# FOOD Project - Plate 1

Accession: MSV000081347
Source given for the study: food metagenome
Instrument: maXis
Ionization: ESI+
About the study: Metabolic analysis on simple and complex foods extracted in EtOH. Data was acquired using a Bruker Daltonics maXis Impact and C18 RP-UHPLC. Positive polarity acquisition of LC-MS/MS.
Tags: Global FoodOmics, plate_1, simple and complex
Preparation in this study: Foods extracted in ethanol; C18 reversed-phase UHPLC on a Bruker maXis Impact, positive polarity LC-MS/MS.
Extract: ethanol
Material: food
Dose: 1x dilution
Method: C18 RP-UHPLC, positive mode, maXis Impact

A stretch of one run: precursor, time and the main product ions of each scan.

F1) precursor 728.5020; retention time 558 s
99.082(2); 117.089(5); 125.003(2); 157.100(2); 175.133(3)
184.073(100); 185.076(3); 186.126(2); 233.171(2); 306.279(2)
331.212(3); 371.236(2); 389.252(6); 390.254(3); 447.293(4)
505.335(4); 507.338(2); 563.368(3); 590.515(2); 621.421(2)
679.458(2); 728.500(38)

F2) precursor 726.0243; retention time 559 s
99.080(26); 108.087(31); 117.092(69); 157.124(41); 175.135(65)
184.072(100); 186.126(40); 233.173(46); 306.275(21); 308.290(23)
313.201(27); 331.210(32); 339.286(23); 389.246(29); 447.298(44)
448.303(31); 505.332(73); 506.332(31); 563.379(52); 564.367(21)
621.417(39); 679.460(27)

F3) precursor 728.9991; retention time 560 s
86.096(2); 117.091(2); 125.000(3); 175.131(2); 184.073(100)
185.077(5); 186.125(2); 306.277(2); 389.251(3); 390.257(1)
447.295(3); 505.333(3); 506.332(1); 563.380(2); 575.501(1)
589.511(2); 591.562(1); 621.427(2); 679.463(2); 729.001(26)

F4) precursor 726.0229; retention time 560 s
99.082(36); 115.077(26); 117.093(100); 157.104(49); 157.122(59)
166.127(28); 175.133(75); 184.074(53); 215.165(30); 233.179(38)
313.196(27); 389.254(68); 447.294(88); 505.338(96); 506.337(27)
561.359(30); 563.372(58); 621.420(42); 622.406(28); 679.465(28)
680.460(30)

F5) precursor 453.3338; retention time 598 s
187.037(100); 453.334(24)

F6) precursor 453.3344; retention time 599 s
187.036(100); 453.335(46)

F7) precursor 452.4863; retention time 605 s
187.007(3); 187.036(16); 452.484(100)

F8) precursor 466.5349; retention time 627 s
464.517(5); 466.536(100)

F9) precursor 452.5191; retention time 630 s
187.036(19); 452.518(100)

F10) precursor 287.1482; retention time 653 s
115.054(21); 135.018(4); 135.043(39); 136.050(6); 143.049(24)
144.052(5); 151.098(4); 159.041(6); 171.044(16); 173.061(15)
201.055(100); 202.057(16); 287.147(7)

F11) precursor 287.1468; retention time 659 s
112.074(4); 115.054(14); 135.043(49); 136.046(8); 143.050(16)
159.044(10); 171.044(19); 173.057(7); 201.055(100); 202.056(16)
287.146(4)

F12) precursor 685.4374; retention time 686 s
685.437(100)

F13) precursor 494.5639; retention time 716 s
242.280(1); 270.317(2); 492.542(1); 494.567(100)

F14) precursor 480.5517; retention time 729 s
90.976(10); 478.540(6); 480.553(100)

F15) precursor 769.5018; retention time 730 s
120.967(11); 146.981(12); 158.964(11); 164.008(29); 184.073(100)
192.003(9); 195.002(10); 226.951(56); 313.273(11); 337.277(12)
362.927(12); 430.915(7); 433.234(29); 439.229(7); 457.232(28)
458.235(8); 603.534(8); 625.513(10); 627.533(8); 766.539(14)
767.541(7); 769.499(47)
